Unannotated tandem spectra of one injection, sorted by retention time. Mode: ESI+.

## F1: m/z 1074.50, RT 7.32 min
#;Product m/z;Height
1;1038.230;56
2;1050.756;44
3;1052.571;100
4;1054.039;38
5;1054.319;50
6;1055.493;31
7;1056.565;98
8;1056.630;31
9;1057.247;44
10;1058.303;31
11;1059.583;76
12;1061.876;44
13;1062.506;31
14;1063.521;50
15;1063.604;38
16;1066.312;31
17;1069.524;31
18;1072.624;38

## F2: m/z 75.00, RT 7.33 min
#;Product m/z;Height
1;53.001;8
2;55.053;5
3;56.049;5
4;57.056;8
5;58.064;4
6;59.050;100
7;60.046;5
8;61.038;9
9;69.045;27

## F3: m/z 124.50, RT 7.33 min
#;Product m/z;Height
1;55.053;12
2;58.064;57
3;59.049;27
4;59.072;21
5;65.036;17
6;70.063;17
7;72.079;13
8;73.064;16
9;77.039;14
10;79.053;12
11;81.067;10
12;91.053;16
13;93.058;19
14;107.073;10
15;108.081;9
16;118.085;100
17;121.028;13
18;122.063;11

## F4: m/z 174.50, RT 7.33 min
#;Product m/z;Height
1;69.071;24
2;73.065;25
3;81.071;21
4;105.070;25
5;107.049;29
6;120.082;19
7;123.081;21
8;128.063;23
9;133.068;23
10;135.043;38
11;135.109;22
12;144.083;19
13;149.025;100
14;160.102;22
15;162.113;89
16;163.040;33
17;163.123;23
18;170.096;25

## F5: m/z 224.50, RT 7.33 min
#;Product m/z;Height
1;57.069;12
2;85.027;100
3;93.069;14
4;129.070;17
5;130.049;14
6;136.075;18
7;141.001;15
8;144.096;13
9;146.061;12
10;149.023;44
11;159.065;20
12;165.055;34
13;187.097;38
14;188.072;25
15;205.159;58
16;206.161;11
17;217.109;14
18;220.182;21

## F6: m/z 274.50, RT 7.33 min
#;Product m/z;Height
1;121.028;5
2;130.048;14
3;149.022;100
4;150.025;11
5;205.084;8
6;239.149;5

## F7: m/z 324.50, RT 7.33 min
#;Product m/z;Height
1;89.058;53
2;133.083;50
3;188.072;43
4;199.167;27
5;259.121;31
6;261.135;25
7;290.186;100
8;301.137;38
9;303.083;39
10;304.204;71
11;305.153;39
12;309.193;25
13;313.244;29
14;316.208;35
15;317.119;37
16;318.189;78
17;321.130;49
18;322.214;45

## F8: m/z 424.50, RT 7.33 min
#;Product m/z;Height
1;133.087;5
2;385.211;16
3;402.237;11
4;404.199;7
5;407.192;8
6;409.185;100
7;410.191;37
8;411.217;33
9;412.221;9
10;416.214;4

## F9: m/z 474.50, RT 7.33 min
#;Product m/z;Height
1;133.086;26
2;147.066;23
3;173.085;25
4;221.086;26
5;341.021;63
6;429.096;30
7;445.119;44
8;445.268;50
9;446.121;25
10;447.123;23
11;451.181;28
12;455.246;71
13;456.264;24
14;459.285;30
15;462.279;29
16;463.293;100
17;469.206;40
18;472.272;87

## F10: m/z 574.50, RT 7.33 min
#;Product m/z;Height
1;471.294;20
2;553.232;41
3;554.331;21
4;555.234;78
5;556.250;19
6;556.353;46
7;557.292;37
8;557.358;19
9;558.261;20
10;559.289;18
11;561.312;100
12;562.312;33
13;564.317;42
14;568.341;19
15;569.215;39
16;569.282;21
17;571.240;26
18;572.345;31

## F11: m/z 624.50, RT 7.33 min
#;Product m/z;Height
1;355.074;21
2;356.079;10
3;586.362;10
4;601.266;15
5;605.343;12
6;608.335;19
7;610.187;50
8;610.309;20
9;611.186;31
10;612.183;19
11;612.320;52
12;613.252;44
13;614.331;15
14;615.266;22
15;616.376;100
16;617.376;44
17;618.375;17
18;622.350;16

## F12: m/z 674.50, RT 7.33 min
#;Product m/z;Height
1;429.092;9
2;616.370;14
3;652.366;29
4;653.383;13
5;654.335;100
6;654.818;9
7;655.338;48
8;656.365;84
9;657.273;14
10;657.366;23
11;658.339;25
12;659.283;22
13;661.295;13
14;668.354;27
15;669.338;18
16;670.361;68
17;671.357;20
18;672.339;59

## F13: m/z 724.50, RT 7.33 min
#;Product m/z;Height
1;624.378;27
2;638.349;27
3;639.337;23
4;642.386;61
5;643.401;22
6;683.417;41
7;703.311;48
8;705.320;25
9;705.401;57
10;706.319;24
11;706.382;24
12;709.432;100
13;710.377;27
14;711.423;28
15;712.356;23
16;719.326;29
17;721.371;79
18;722.382;58

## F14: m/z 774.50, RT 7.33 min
#;Product m/z;Height
1;493.418;6
2;495.407;7
3;727.432;24
4;728.444;15
5;743.431;18
6;750.417;25
7;751.421;23
8;753.403;28
9;754.413;14
10;755.413;9
11;756.464;8
12;765.397;100
13;766.402;55
14;767.427;100
15;767.647;6
16;768.429;52
17;769.430;19
18;770.433;9

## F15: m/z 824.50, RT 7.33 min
#;Product m/z;Height
1;727.448;85
2;749.428;96
3;750.418;59
4;802.482;61
5;803.379;52
6;804.391;71
7;806.493;97
8;807.390;61
9;808.408;52
10;808.457;83
11;810.403;80
12;812.452;81
13;813.417;100
14;814.418;48
15;818.470;57
16;819.362;64
17;819.474;52
18;820.494;76

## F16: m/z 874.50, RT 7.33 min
#;Product m/z;Height
1;766.416;14
2;838.502;71
3;839.510;21
4;851.467;15
5;852.480;28
6;853.486;25
7;854.516;14
8;855.499;21
9;856.490;16
10;860.489;100
11;861.490;66
12;862.501;34
13;863.488;17
14;864.482;24
15;865.480;33
16;866.440;25
17;867.485;20
18;870.393;14

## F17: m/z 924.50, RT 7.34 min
#;Product m/z;Height
1;860.490;36
2;901.400;39
3;902.426;39
4;902.846;41
5;903.511;43
6;904.447;35
7;905.492;57
8;906.492;100
9;908.427;39
10;908.515;31
11;909.495;71
12;910.496;63
13;912.436;39
14;914.424;37
15;919.427;27
16;919.469;30
17;920.503;98
18;922.475;65

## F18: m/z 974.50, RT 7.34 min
#;Product m/z;Height
1;949.567;40
2;957.799;32
3;958.154;27
4;958.459;23
5;959.537;61
6;961.510;34
7;962.188;41
8;962.532;32
9;963.284;27
10;963.498;77
11;964.475;54
12;968.423;41
13;968.850;25
14;970.505;98
15;971.367;32
16;971.550;100
17;972.606;41
18;974.509;27

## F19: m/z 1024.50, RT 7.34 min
#;Product m/z;Height
1;1001.737;51
2;1002.271;38
3;1002.518;72
4;1003.593;92
5;1004.546;49
6;1005.554;100
7;1006.511;69
8;1008.538;61
9;1010.118;66
10;1010.308;82
11;1011.545;51
12;1012.590;61
13;1013.372;46
14;1017.952;49
15;1018.528;62
16;1018.588;51
17;1019.552;90
18;1022.549;62

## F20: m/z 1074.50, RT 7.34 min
#;Product m/z;Height
1;910.241;28
2;1005.529;30
3;1020.424;30
4;1052.302;30
5;1052.594;53
6;1056.227;30
7;1056.471;65
8;1056.598;84
9;1058.606;69
10;1059.350;31
11;1062.691;100
12;1063.878;31
13;1064.336;46
14;1064.537;61
15;1066.524;54
16;1066.667;61
17;1072.158;31
18;1072.607;23

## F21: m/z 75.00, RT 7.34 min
#;Product m/z;Height
1;53.002;16
2;53.038;6
3;55.053;5
4;58.064;7
5;59.048;100
6;60.056;5
7;60.081;5
8;61.034;19
9;69.043;20
10;70.058;5
11;72.083;8

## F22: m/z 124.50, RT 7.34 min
#;Product m/z;Height
1;55.019;7
2;56.053;7
3;58.066;89
4;59.050;13
5;59.074;30
6;65.038;22
7;73.066;9
8;77.040;15
9;80.027;7
10;91.055;14
11;104.057;8
12;104.108;7
13;107.074;9
14;109.061;8
15;114.071;12
16;117.068;13
17;118.088;100
18;121.030;15

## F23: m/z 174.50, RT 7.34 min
#;Product m/z;Height
1;73.066;48
2;81.071;39
3;91.056;31
4;117.064;37
5;118.091;32
6;120.082;78
7;121.091;34
8;133.065;52
9;135.045;75
10;149.024;100
11;150.029;44
12;157.097;32
13;159.081;39
14;162.115;96
15;163.040;64
16;163.126;40
17;169.080;31
18;170.099;51

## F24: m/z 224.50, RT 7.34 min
#;Product m/z;Height
1;60.079;13
2;85.028;100
3;91.055;13
4;93.068;15
5;118.069;13
6;130.053;16
7;136.073;13
8;145.101;13
9;149.024;54
10;159.066;15
11;165.055;17
12;173.083;12
13;187.097;57
14;188.075;27
15;205.160;51
16;214.089;12
17;217.113;19
18;220.181;16

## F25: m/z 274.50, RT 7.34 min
#;Product m/z;Height
1;130.050;18
2;149.024;100
3;150.027;15
4;205.088;9
5;265.120;5

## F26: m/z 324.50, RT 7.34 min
#;Product m/z;Height
1;89.058;31
2;133.085;50
3;177.113;26
4;188.070;37
5;290.188;100
6;291.188;26
7;296.125;29
8;301.145;29
9;303.074;37
10;303.135;24
11;304.204;30
12;305.150;30
13;316.208;25
14;317.112;27
15;318.192;60
16;319.123;28
17;321.131;25
18;322.208;26

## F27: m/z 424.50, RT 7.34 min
#;Product m/z;Height
1;133.086;4
2;385.208;12
3;402.232;9
4;404.196;7
5;407.185;5
6;409.182;100
7;410.189;34
8;411.206;33
9;412.202;8

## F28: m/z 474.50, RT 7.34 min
#;Product m/z;Height
1;133.086;21
2;173.085;19
3;341.021;48
4;342.020;17
5;429.085;21
6;445.118;39
7;445.275;29
8;446.120;21
9;451.190;20
10;453.222;18
11;455.250;68
12;456.256;17
13;457.234;22
14;459.265;26
15;463.293;67
16;464.294;19
17;469.201;34
18;472.275;100

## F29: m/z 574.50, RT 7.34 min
#;Product m/z;Height
1;133.086;21
2;553.237;45
3;555.245;76
4;556.250;23
5;556.347;61
6;557.270;43
7;557.353;28
8;558.268;32
9;559.299;36
10;561.314;100
11;562.305;44
12;564.325;46
13;567.210;26
14;569.237;44
15;569.294;19
16;571.232;22
17;571.310;19
18;572.349;50

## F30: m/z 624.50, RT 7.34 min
#;Product m/z;Height
1;355.074;28
2;574.357;11
3;601.266;14
4;606.315;10
5;608.349;11
6;610.185;39
7;610.323;17
8;611.188;21
9;612.197;18
10;612.327;59
11;613.252;37
12;613.325;31
13;614.354;17
14;615.260;23
15;616.371;100
16;617.378;39
17;618.373;11
18;622.357;15

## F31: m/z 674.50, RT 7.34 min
#;Product m/z;Height
1;429.101;10
2;616.377;13
3;652.353;28
4;653.350;22
5;654.334;100
6;655.333;53
7;656.360;78
8;657.255;12
9;657.309;15
10;657.362;23
11;658.332;20
12;659.285;19
13;665.319;10
14;668.353;43
15;669.350;14
16;670.351;70
17;671.387;18
18;672.340;71

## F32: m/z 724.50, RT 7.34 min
#;Product m/z;Height
1;642.386;100
2;643.395;34
3;664.366;34
4;683.410;75
5;697.418;52
6;701.298;37
7;703.303;47
8;705.400;59
9;709.422;99
10;710.338;42
11;710.408;51
12;711.433;33
13;714.383;36
14;717.287;39
15;717.419;45
16;719.300;47
17;721.379;68
18;722.391;37

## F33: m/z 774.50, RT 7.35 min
#;Product m/z;Height
1;727.432;37
2;728.434;9
3;739.436;9
4;743.442;13
5;744.433;18
6;750.426;27
7;751.421;23
8;753.415;18
9;754.408;11
10;755.422;10
11;756.452;10
12;759.223;10
13;765.404;93
14;766.401;55
15;767.426;100
16;768.434;55
17;769.410;19
18;770.416;16

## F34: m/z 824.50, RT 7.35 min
#;Product m/z;Height
1;749.431;93
2;750.435;46
3;765.391;71
4;803.370;63
5;804.449;48
6;805.377;100
7;806.360;67
8;807.372;50
9;808.402;89
10;810.276;48
11;810.470;71
12;811.426;71
13;813.409;67
14;814.423;54
15;816.442;71
16;818.508;50
17;819.346;68
18;822.464;53

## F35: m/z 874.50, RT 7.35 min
#;Product m/z;Height
1;427.378;36
2;444.410;28
3;551.504;16
4;577.525;43
5;578.521;24
6;579.536;28
7;603.540;16
8;605.555;16
9;838.508;14
10;850.458;19
11;851.470;19
12;852.492;18
13;860.493;100
14;861.493;48
15;862.469;19
16;864.487;27
17;866.465;16
18;867.412;16

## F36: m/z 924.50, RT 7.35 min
#;Product m/z;Height
1;605.587;43
2;904.551;62
3;904.830;34
4;905.486;75
5;905.838;54
6;906.241;60
7;906.474;43
8;906.850;34
9;907.452;58
10;907.852;32
11;908.494;100
12;908.862;49
13;910.462;72
14;918.019;53
15;918.397;36
16;918.447;51
17;919.435;32
18;922.458;57

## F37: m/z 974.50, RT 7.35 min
#;Product m/z;Height
1;112.893;18
2;949.547;35
3;952.470;22
4;953.470;23
5;954.776;26
6;958.147;23
7;958.544;20
8;959.540;21
9;960.584;25
10;961.539;33
11;962.514;37
12;963.486;26
13;964.512;22
14;965.416;29
15;966.165;19
16;970.017;28
17;971.555;100
18;972.563;62

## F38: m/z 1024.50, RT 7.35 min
#;Product m/z;Height
1;1000.597;39
2;1001.520;64
3;1001.743;69
4;1002.526;77
5;1003.102;37
6;1003.560;75
7;1004.523;45
8;1005.532;84
9;1005.581;60
10;1005.927;30
11;1006.511;45
12;1007.544;55
13;1008.565;47
14;1013.680;52
15;1014.923;50
16;1018.119;30
17;1021.552;55
18;1022.498;100

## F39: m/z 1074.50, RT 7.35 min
#;Product m/z;Height
1;112.893;45
2;114.888;40
3;1050.616;45
4;1052.851;63
5;1053.364;45
6;1054.492;73
7;1054.556;45
8;1058.513;63
9;1061.759;36
10;1062.542;36
11;1063.403;55
12;1065.647;36
13;1066.809;36
14;1068.548;55
15;1070.483;82
16;1070.711;41
17;1072.357;41
18;1072.593;100

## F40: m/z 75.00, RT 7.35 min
#;Product m/z;Height
1;53.002;12
2;53.038;5
3;56.050;5
4;58.881;9
5;59.051;100
6;60.049;8
7;61.034;11
8;65.039;6
9;69.046;30
10;70.067;5

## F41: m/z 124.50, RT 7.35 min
#;Product m/z;Height
1;55.056;8
2;58.066;77
3;59.050;13
4;59.073;31
5;65.038;18
6;70.066;7
7;72.081;11
8;73.065;22
9;79.056;7
10;81.069;9
11;84.045;7
12;91.055;8
13;109.015;6
14;114.068;6
15;115.070;8
16;118.087;100
17;119.088;17
18;121.031;15

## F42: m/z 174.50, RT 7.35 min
#;Product m/z;Height
1;55.053;19
2;59.049;30
3;69.069;20
4;73.064;36
5;93.067;35
6;105.071;31
7;115.055;22
8;120.080;47
9;121.087;28
10;128.060;29
11;133.063;25
12;135.044;39
13;136.051;19
14;149.023;87
15;151.106;24
16;161.103;21
17;162.111;100
18;163.041;34

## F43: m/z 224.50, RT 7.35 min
#;Product m/z;Height
1;77.038;15
2;85.029;100
3;91.055;22
4;93.070;16
5;119.084;16
6;129.068;16
7;130.054;13
8;136.078;16
9;145.105;19
10;146.063;14
11;149.026;50
12;159.070;18
13;165.055;20
14;177.127;13
15;187.098;23
16;188.073;16
17;205.161;46
18;219.175;13

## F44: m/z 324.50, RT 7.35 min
#;Product m/z;Height
1;89.060;37
2;133.086;40
3;177.113;29
4;188.069;30
5;205.096;27
6;283.181;37
7;290.188;100
8;301.145;44
9;303.075;64
10;304.207;54
11;305.100;32
12;307.175;31
13;311.175;25
14;316.213;35
15;317.120;46
16;318.197;79
17;321.129;63
18;322.214;46

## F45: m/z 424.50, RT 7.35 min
#;Product m/z;Height
1;133.085;5
2;385.208;14
3;402.236;10
4;404.194;6
5;407.188;6
6;409.184;100
7;410.189;40
8;411.211;33
9;412.208;12

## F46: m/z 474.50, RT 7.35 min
#;Product m/z;Height
1;89.059;14
2;133.085;25
3;173.087;18
4;341.018;32
5;429.086;21
6;445.122;33
7;445.274;31
8;451.188;25
9;453.214;21
10;455.250;91
11;456.256;19
12;458.256;15
13;459.284;16
14;461.278;14
15;463.162;15
16;463.292;62
17;469.204;35
18;472.279;100

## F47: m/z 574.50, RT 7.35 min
#;Product m/z;Height
1;471.291;27
2;553.226;65
3;555.242;76
4;556.253;25
5;556.353;86
6;557.273;32
7;557.344;32
8;558.268;27
9;559.282;40
10;561.314;100
11;562.320;35
12;564.330;29
13;568.341;31
14;569.226;38
15;569.280;36
16;570.280;32
17;571.253;41
18;572.347;64

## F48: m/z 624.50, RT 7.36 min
#;Product m/z;Height
1;355.070;27
2;598.356;20
3;601.273;32
4;610.191;46
5;610.320;31
6;611.186;29
7;612.191;18
8;612.326;78
9;613.256;20
10;613.316;45
11;614.253;16
12;614.338;23
13;615.262;27
14;616.375;100
15;617.378;44
16;618.391;16
17;619.351;17
18;622.356;20

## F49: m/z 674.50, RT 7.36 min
#;Product m/z;Height
1;612.382;9
2;616.374;16
3;652.349;32
4;653.365;14
5;654.332;100
6;655.335;34
7;656.352;77
8;657.273;20
9;657.362;20
10;658.328;12
11;659.304;16
12;666.355;11
13;668.351;39
14;669.297;9
15;670.323;22
16;670.370;39
17;671.363;35
18;672.333;62

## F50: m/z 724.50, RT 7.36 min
#;Product m/z;Height
1;539.317;31
2;624.387;31
3;642.380;86
4;643.394;55
5;703.292;36
6;705.398;65
7;706.370;27
8;707.413;30
9;709.422;100
10;710.422;53
11;711.381;27
12;712.376;39
13;715.296;42
14;717.299;48
15;719.306;32
16;720.369;40
17;721.375;83
18;722.371;32

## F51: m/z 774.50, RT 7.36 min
#;Product m/z;Height
1;727.440;28
2;728.442;16
3;743.450;13
4;750.425;21
5;751.430;23
6;752.426;9
7;753.409;24
8;754.419;12
9;755.421;10
10;757.463;8
11;758.231;8
12;759.245;8
13;765.406;98
14;766.412;49
15;767.430;100
16;768.447;39
17;769.420;27
18;770.420;8

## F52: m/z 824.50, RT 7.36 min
#;Product m/z;Height
1;749.425;99
2;750.424;83
3;765.393;69
4;802.293;59
5;803.387;79
6;804.382;66
7;805.385;100
8;806.454;66
9;807.306;68
10;809.424;64
11;812.435;75
12;814.399;78
13;817.475;76
14;818.486;94
15;819.446;66
16;820.362;55
17;820.466;62
18;824.498;67

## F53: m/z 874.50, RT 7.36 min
#;Product m/z;Height
1;838.513;23
2;850.458;18
3;851.458;17
4;852.471;22
5;853.482;9
6;853.948;9
7;854.478;13
8;855.491;10
9;856.491;9
10;860.485;100
11;861.478;52
12;861.539;12
13;862.494;26
14;863.467;10
15;864.466;27
16;865.487;11
17;866.444;20
18;867.452;13

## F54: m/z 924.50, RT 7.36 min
#;Product m/z;Height
1;782.362;52
2;860.486;44
3;902.453;70
4;906.459;42
5;906.531;94
6;907.245;54
7;907.486;62
8;907.558;42
9;908.464;98
10;910.477;100
11;911.469;71
12;912.488;58
13;914.561;54
14;918.508;71
15;919.531;46
16;920.537;46
17;921.476;44
18;922.501;56

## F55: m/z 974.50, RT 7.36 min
#;Product m/z;Height
1;912.222;17
2;949.564;24
3;952.308;17
4;952.460;24
5;953.755;24
6;954.606;27
7;956.505;17
8;959.568;24
9;961.463;26
10;961.511;33
11;962.448;22
12;963.492;34
13;965.383;41
14;968.026;17
15;970.540;35
16;971.101;38
17;971.560;76
18;972.570;100

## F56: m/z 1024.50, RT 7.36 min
#;Product m/z;Height
1;1000.616;46
2;1001.736;39
3;1002.548;67
4;1003.556;79
5;1005.539;100
6;1006.548;51
7;1006.725;44
8;1007.557;49
9;1008.525;44
10;1009.712;49
11;1010.531;42
12;1011.047;51
13;1011.539;47
14;1012.055;40
15;1014.167;46
16;1017.151;58
17;1017.542;60
18;1024.487;37

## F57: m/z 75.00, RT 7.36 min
#;Product m/z;Height
1;53.004;8
2;53.039;5
3;58.029;7
4;58.065;5
5;59.050;100
6;61.034;14
7;67.053;4
8;69.043;22

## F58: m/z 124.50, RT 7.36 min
#;Product m/z;Height
1;55.054;9
2;57.070;13
3;58.065;85
4;59.049;37
5;59.074;26
6;65.040;22
7;70.066;12
8;72.080;9
9;73.065;32
10;77.040;15
11;84.958;12
12;91.053;26
13;108.081;15
14;117.071;19
15;118.086;100
16;121.031;17
17;121.083;9
18;122.097;12

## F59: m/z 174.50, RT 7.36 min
#;Product m/z;Height
1;69.069;26
2;73.064;22
3;84.958;24
4;93.071;23
5;120.080;58
6;121.082;33
7;132.078;23
8;134.094;30
9;135.041;44
10;135.097;22
11;149.022;68
12;153.125;35
13;157.086;24
14;160.088;26
15;162.110;100
16;163.037;35
17;163.117;23
18;170.093;29

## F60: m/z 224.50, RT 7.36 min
#;Product m/z;Height
1;85.029;100
2;91.056;11
3;93.071;14
4;117.070;11
5;129.073;16
6;145.103;12
7;149.024;46
8;159.068;13
9;165.058;13
10;177.056;15
11;187.098;42
12;188.071;27
13;203.140;14
14;205.161;71
15;206.163;15
16;217.109;16
17;219.177;13
18;220.183;17

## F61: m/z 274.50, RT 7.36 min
#;Product m/z;Height
1;121.029;4
2;130.050;14
3;133.089;4
4;149.025;100
5;150.029;14
6;205.088;7
7;265.120;5

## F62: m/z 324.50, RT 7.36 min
#;Product m/z;Height
1;89.058;44
2;133.085;67
3;152.107;24
4;177.111;24
5;188.069;35
6;189.114;23
7;290.185;100
8;303.074;48
9;303.146;33
10;304.203;49
11;305.100;35
12;305.159;29
13;309.194;26
14;317.210;26
15;318.196;51
16;319.107;27
17;321.129;23
18;322.212;42

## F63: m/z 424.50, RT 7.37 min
#;Product m/z;Height
1;133.086;5
2;385.207;11
3;402.233;6
4;404.189;5
5;407.188;5
6;409.183;100
7;410.188;32
8;411.201;31
9;412.189;4

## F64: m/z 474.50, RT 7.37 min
#;Product m/z;Height
1;133.088;18
2;147.066;12
3;173.090;13
4;341.021;30
5;342.020;12
6;429.090;17
7;445.122;35
8;445.274;18
9;447.117;11
10;451.193;15
11;455.253;66
12;456.251;24
13;457.268;14
14;459.260;16
15;463.156;12
16;463.295;38
17;469.209;27
18;472.280;100

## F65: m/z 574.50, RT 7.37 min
#;Product m/z;Height
1;133.088;22
2;301.192;19
3;471.294;33
4;553.221;65
5;555.242;62
6;556.255;25
7;556.354;53
8;557.269;37
9;558.261;39
10;561.313;100
11;562.315;47
12;563.325;26
13;564.315;32
14;569.225;36
15;569.270;23
16;570.310;27
17;571.235;36
18;572.348;54

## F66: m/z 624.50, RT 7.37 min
#;Product m/z;Height
1;355.072;31
2;574.362;18
3;601.263;31
4;605.342;16
5;608.349;25
6;609.344;18
7;610.182;43
8;610.308;39
9;611.182;28
10;612.185;23
11;612.321;86
12;613.242;46
13;613.306;34
14;614.249;16
15;614.339;27
16;615.251;24
17;616.370;100
18;617.369;52

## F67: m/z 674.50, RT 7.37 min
#;Product m/z;Height
1;429.089;18
2;616.365;19
3;652.358;35
4;653.378;16
5;654.326;100
6;655.324;47
7;656.361;85
8;657.275;33
9;657.367;36
10;659.294;28
11;664.373;20
12;667.373;19
13;668.356;40
14;669.341;16
15;670.326;25
16;670.387;23
17;671.396;19
18;672.339;62

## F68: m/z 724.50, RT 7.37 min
#;Product m/z;Height
1;638.358;37
2;642.384;70
3;643.396;64
4;683.420;51
5;697.437;49
6;703.331;57
7;704.300;67
8;705.408;53
9;706.292;33
10;706.378;55
11;707.409;60
12;708.412;37
13;709.420;100
14;710.432;59
15;717.292;34
16;719.333;33
17;721.374;57
18;722.386;50

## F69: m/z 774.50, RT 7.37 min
#;Product m/z;Height
1;727.448;22
2;728.453;11
3;743.439;22
4;744.445;7
5;750.431;23
6;751.425;26
7;752.432;8
8;753.409;18
9;754.404;12
10;756.470;5
11;757.457;11
12;758.230;8
13;765.408;100
14;766.413;48
15;767.439;77
16;768.439;44
17;769.424;25
18;770.412;7

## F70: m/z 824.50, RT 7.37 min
#;Product m/z;Height
1;749.433;94
2;750.439;56
3;753.478;42
4;794.487;100
5;795.489;63
6;801.454;38
7;803.381;46
8;805.352;39
9;806.485;55
10;807.372;62
11;809.456;79
12;810.511;49
13;812.425;72
14;815.169;40
15;816.463;46
16;817.440;99
17;819.324;39
18;820.531;41

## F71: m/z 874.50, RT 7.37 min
#;Product m/z;Height
1;836.520;11
2;838.507;32
3;839.501;15
4;850.466;9
5;852.109;9
6;852.472;20
7;853.504;15
8;854.509;14
9;855.474;14
10;856.418;9
11;860.488;100
12;861.482;55
13;862.503;24
14;863.463;12
15;864.472;25
16;865.486;18
17;867.446;8
18;871.471;12

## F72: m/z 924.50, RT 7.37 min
#;Product m/z;Height
1;860.547;40
2;900.451;32
3;905.508;32
4;906.251;53
5;907.483;41
6;908.482;100
7;909.432;63
8;910.489;55
9;912.512;37
10;913.498;32
11;914.578;33
12;915.425;49
13;916.400;53
14;917.366;33
15;918.476;37
16;919.348;33
17;920.543;33
18;922.029;53

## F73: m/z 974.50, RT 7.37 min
#;Product m/z;Height
1;949.545;24
2;950.584;20
3;952.548;20
4;957.817;20
5;959.546;46
6;960.472;22
7;960.828;16
8;961.557;30
9;962.499;24
10;963.527;16
11;963.578;16
12;964.532;16
13;964.619;18
14;965.463;24
15;966.488;38
16;970.512;19
17;971.575;100
18;972.552;49

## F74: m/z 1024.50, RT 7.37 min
#;Product m/z;Height
1;1001.638;39
2;1002.118;23
3;1002.570;39
4;1003.567;69
5;1004.565;43
6;1005.544;100
7;1006.318;26
8;1006.553;43
9;1006.741;27
10;1007.571;34
11;1010.565;31
12;1011.061;27
13;1014.528;31
14;1016.570;34
15;1017.535;26
16;1018.572;47
17;1022.308;33
18;1022.528;26

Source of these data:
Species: Homo sapiens
MS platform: TripleTOF 5600+
Clinical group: NASH with hepatocellular carcinoma
Method: SWATH positive mode
Material: serum
Project: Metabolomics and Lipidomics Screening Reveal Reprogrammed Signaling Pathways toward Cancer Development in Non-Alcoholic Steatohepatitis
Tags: NASH, HCC, Cancer, Metabolomics
